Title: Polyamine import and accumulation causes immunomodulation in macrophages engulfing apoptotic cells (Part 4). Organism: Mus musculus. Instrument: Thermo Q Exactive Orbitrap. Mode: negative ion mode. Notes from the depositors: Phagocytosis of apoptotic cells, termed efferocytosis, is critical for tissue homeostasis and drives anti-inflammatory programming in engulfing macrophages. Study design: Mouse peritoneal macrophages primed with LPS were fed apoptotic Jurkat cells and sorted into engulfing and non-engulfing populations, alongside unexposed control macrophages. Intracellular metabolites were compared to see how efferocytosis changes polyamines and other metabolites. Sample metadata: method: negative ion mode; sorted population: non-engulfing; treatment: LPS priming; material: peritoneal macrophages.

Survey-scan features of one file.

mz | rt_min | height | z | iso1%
446.928 | 0.51 | 4.0e4 | - | -
313.995 | 0.51 | 2.3e4 | - | -
175.993 | 0.52 | 1.6e5 | - | -
258.015 | 0.52 | 1.3e5 | - | -
302.005 | 0.52 | 1.3e5 | - | -
512.021 | 0.52 | 1.2e5 | - | -
513.019 | 0.52 | 8.4e4 | - | -
304.000 | 0.52 | 5.7e4 | - | -
674.043 | 0.52 | 4.3e4 | - | -
160.934 | 0.52 | 2.6e4 | - | -
86.751 | 0.52 | 2.1e4 | - | -
380.999 | 0.52 | 2.0e4 | - | -
354.993 | 0.52 | 1.2e5 | 1 | 30
341.999 | 0.52 | 8.8e4 | - | -
391.008 | 0.52 | 6.2e4 | - | -
699.023 | 0.52 | 6.1e4 | - | -
340.021 | 0.52 | 5.7e4 | - | -
290.005 | 0.52 | 5.4e4 | - | -
561.010 | 0.52 | 4.0e4 | - | -
504.534 | 0.52 | 4.0e4 | - | -
361.020 | 0.52 | 3.6e4 | - | -
292.001 | 0.52 | 2.9e4 | - | -
721.068 | 0.52 | 2.6e4 | - | -
362.998 | 0.52 | 2.3e4 | - | -
177.992 | 0.52 | 2.3e4 | - | -
466.961 | 0.53 | 1.1e5 | - | -
178.972 | 0.53 | 1.0e5 | - | -
441.983 | 0.53 | 6.9e4 | - | -
468.957 | 0.53 | 5.6e4 | - | -
792.990 | 0.53 | 4.2e4 | - | -
546.967 | 0.54 | 1.5e5 | - | -
775.017 | 0.54 | 1.5e5 | 1 | 39
447.978 | 0.54 | 6.8e4 | - | -
554.026 | 0.54 | 5.0e4 | - | -
872.995 | 0.54 | 5.0e4 | - | -
796.999 | 0.54 | 4.4e4 | - | -
794.987 | 0.54 | 3.4e4 | - | -
257.008 | 0.54 | 1.9e4 | - | -
156.022 | 0.54 | 1.4e5 | - | -
552.023 | 0.54 | 1.2e5 | 2 | 44
155.864 | 0.54 | 1.1e5 | - | -
855.021 | 0.54 | 1.0e5 | - | -
98.965 | 0.54 | 1.0e5 | - | -
168.005 | 0.54 | 9.5e4 | - | -
592.026 | 0.54 | 9.1e4 | - | -
429.012 | 0.54 | 8.9e4 | - | -
318.511 | 0.54 | 8.3e4 | - | -
171.000 | 0.54 | 6.9e4 | - | -
779.025 | 0.54 | 6.1e4 | - | -
681.050 | 0.54 | 5.6e4 | - | -
211.987 | 0.54 | 4.1e4 | - | -
176.992 | 0.54 | 3.6e4 | - | -
172.008 | 0.54 | 3.0e4 | - | -
183.995 | 0.54 | 2.4e4 | - | -
238.891 | 0.55 | 7.7e4 | - | -
134.949 | 0.55 | 9.8e4 | - | -
327.014 | 0.55 | 8.8e4 | - | -
299.019 | 0.55 | 6.6e4 | - | -
196.975 | 0.55 | 5.2e4 | - | -
379.971 | 0.55 | 4.3e4 | - | -
302.533 | 0.55 | 3.9e4 | - | -
169.976 | 0.55 | 3.3e4 | - | -
130.050 | 0.56 | 1.6e5 | - | -
338.016 | 0.56 | 1.1e5 | - | -
464.953 | 0.56 | 9.7e4 | - | -
396.992 | 0.56 | 9.4e4 | - | -
454.967 | 0.56 | 9.1e4 | - | -
134.864 | 0.56 | 9.0e4 | - | -
431.000 | 0.56 | 9.0e4 | - | -
503.955 | 0.56 | 8.6e4 | - | -
405.978 | 0.56 | 6.9e4 | - | -
378.938 | 0.56 | 6.8e4 | - | -
143.081 | 0.56 | 5.0e4 | - | -
136.862 | 0.56 | 4.4e4 | - | -
420.926 | 0.56 | 4.3e4 | - | -
263.010 | 0.56 | 4.3e4 | - | -
404.950 | 0.56 | 3.4e4 | - | -
910.939 | 0.56 | 3.3e4 | - | -
502.927 | 0.56 | 3.3e4 | - | -
494.969 | 0.56 | 1.5e5 | - | -
210.863 | 0.56 | 1.5e5 | - | -
543.958 | 0.56 | 1.4e5 | - | -
329.950 | 0.56 | 1.4e5 | - | -
280.962 | 0.56 | 1.2e5 | - | -
313.052 | 0.56 | 1.2e5 | - | -
160.024 | 0.56 | 1.2e5 | - | -
365.006 | 0.56 | 1.0e5 | - | -
500.930 | 0.56 | 1.0e5 | - | -
402.953 | 0.56 | 8.6e4 | - | -
592.946 | 0.56 | 8.1e4 | - | -
553.022 | 0.56 | 6.7e4 | - | -
330.094 | 0.56 | 6.7e4 | - | -
247.093 | 0.56 | 6.4e4 | - | -
304.846 | 0.56 | 6.1e4 | - | -
72.771 | 0.56 | 5.9e4 | - | -
455.964 | 0.56 | 5.6e4 | - | -
438.918 | 0.56 | 4.6e4 | - | -
174.997 | 0.56 | 4.5e4 | - | -
518.903 | 0.56 | 4.5e4 | - | -
313.065 | 0.56 | 3.6e4 | - | -
337.020 | 0.56 | 2.9e4 | - | -
98.954 | 0.57 | 1.5e5 | - | -
123.042 | 0.57 | 1.3e5 | - | -
644.943 | 0.57 | 9.1e4 | - | -
330.861 | 0.57 | 7.7e4 | - | -
580.903 | 0.57 | 7.1e4 | - | -
427.926 | 0.57 | 6.9e4 | - | -
389.930 | 0.57 | 5.4e4 | - | -
273.072 | 0.57 | 5.1e4 | - | -
154.917 | 0.57 | 5.0e4 | - | -
260.011 | 0.57 | 4.9e4 | - | -
427.508 | 0.57 | 4.9e4 | - | -
552.944 | 0.57 | 4.7e4 | - | -
495.889 | 0.57 | 4.6e4 | - | -
411.029 | 0.57 | 4.5e4 | - | -
680.876 | 0.57 | 4.0e4 | - | -
335.047 | 0.57 | 3.9e4 | - | -
450.973 | 0.57 | 3.9e4 | - | -
210.028 | 0.57 | 3.3e4 | - | -
231.062 | 0.57 | 2.9e4 | - | -
660.908 | 0.57 | 1.6e5 | 1 | 26
389.050 | 0.57 | 1.5e5 | - | -
284.032 | 0.57 | 1.1e5 | - | -
678.880 | 0.57 | 1.0e5 | - | -
387.044 | 0.57 | 9.6e4 | - | -
368.843 | 0.57 | 9.2e4 | - | -
112.936 | 0.57 | 8.6e4 | - | -
176.825 | 0.57 | 7.3e4 | - | -
216.918 | 0.57 | 6.3e4 | - | -
149.011 | 0.57 | 5.8e4 | - | -
758.884 | 0.57 | 5.6e4 | - | -
145.013 | 0.57 | 5.1e4 | - | -
156.029 | 0.57 | 4.9e4 | - | -
150.030 | 0.57 | 4.8e4 | - | -
778.853 | 0.57 | 4.6e4 | - | -
271.956 | 0.57 | 4.3e4 | - | -
641.934 | 0.57 | 4.2e4 | - | -
138.969 | 0.57 | 4.1e4 | - | -
402.995 | 0.57 | 3.8e4 | - | -
130.031 | 0.57 | 3.6e4 | - | -
682.890 | 0.57 | 3.5e4 | - | -
147.029 | 0.58 | 1.4e5 | - | -
476.915 | 0.58 | 1.3e5 | - | -
720.938 | 0.58 | 9.9e4 | - | -
776.857 | 0.58 | 9.2e4 | - | -
130.956 | 0.58 | 9.2e4 | - | -
111.007 | 0.58 | 7.9e4 | - | -
874.833 | 0.58 | 7.6e4 | - | -
112.003 | 0.58 | 6.6e4 | - | -
487.906 | 0.58 | 5.5e4 | - | -
856.860 | 0.58 | 5.5e4 | - | -
152.985 | 0.58 | 4.5e4 | - | -
182.056 | 0.58 | 4.1e4 | - | -
187.072 | 0.58 | 4.0e4 | - | -
387.005 | 0.58 | 3.5e4 | - | -
176.948 | 0.58 | 3.4e4 | - | -
123.901 | 0.58 | 3.1e4 | - | -
259.022 | 0.58 | 1.1e5 | - | -
192.022 | 0.58 | 8.2e4 | - | -
448.973 | 0.59 | 8.9e4 | - | -
172.027 | 0.59 | 7.6e4 | - | -
451.972 | 0.59 | 4.5e4 | - | -
157.870 | 0.59 | 4.0e4 | - | -
190.038 | 0.59 | 3.7e4 | - | -
147.048 | 0.59 | 3.5e4 | - | -
642.929 | 0.60 | 1.0e5 | - | -
564.938 | 0.60 | 1.0e5 | - | -
141.029 | 0.60 | 1.0e5 | - | -
161.011 | 0.60 | 8.7e4 | - | -
80.962 | 0.60 | 8.6e4 | - | -
145.049 | 0.60 | 8.4e4 | - | -
165.009 | 0.60 | 8.4e4 | - | -
722.778 | 0.60 | 8.1e4 | - | -
127.872 | 0.60 | 7.6e4 | - | -
312.860 | 0.60 | 6.8e4 | - | -
586.853 | 0.60 | 6.3e4 | - | -
115.002 | 0.60 | 5.2e4 | - | -
564.770 | 0.60 | 4.9e4 | - | -
738.910 | 0.60 | 4.8e4 | - | -
188.022 | 0.60 | 4.8e4 | - | -
161.045 | 0.60 | 4.6e4 | - | -
138.889 | 0.60 | 4.3e4 | - | -
176.022 | 0.60 | 4.2e4 | - | -
742.918 | 0.60 | 4.0e4 | - | -
139.014 | 0.60 | 3.4e4 | - | -
238.904 | 0.60 | 3.1e4 | - | -
542.372 | 0.60 | 2.8e4 | - | -
449.974 | 0.60 | 1.2e5 | - | -
138.030 | 0.60 | 1.1e5 | - | -
152.045 | 0.60 | 1.0e5 | - | -
131.034 | 0.60 | 9.3e4 | - | -
266.967 | 0.60 | 7.2e4 | - | -
744.760 | 0.60 | 7.1e4 | - | -
171.005 | 0.60 | 6.7e4 | - | -
229.011 | 0.60 | 6.4e4 | - | -
164.045 | 0.60 | 5.8e4 | - | -
116.002 | 0.60 | 4.1e4 | - | -
168.040 | 0.60 | 3.8e4 | - | -
156.040 | 0.60 | 3.7e4 | - | -
178.943 | 0.60 | 3.1e4 | - | -
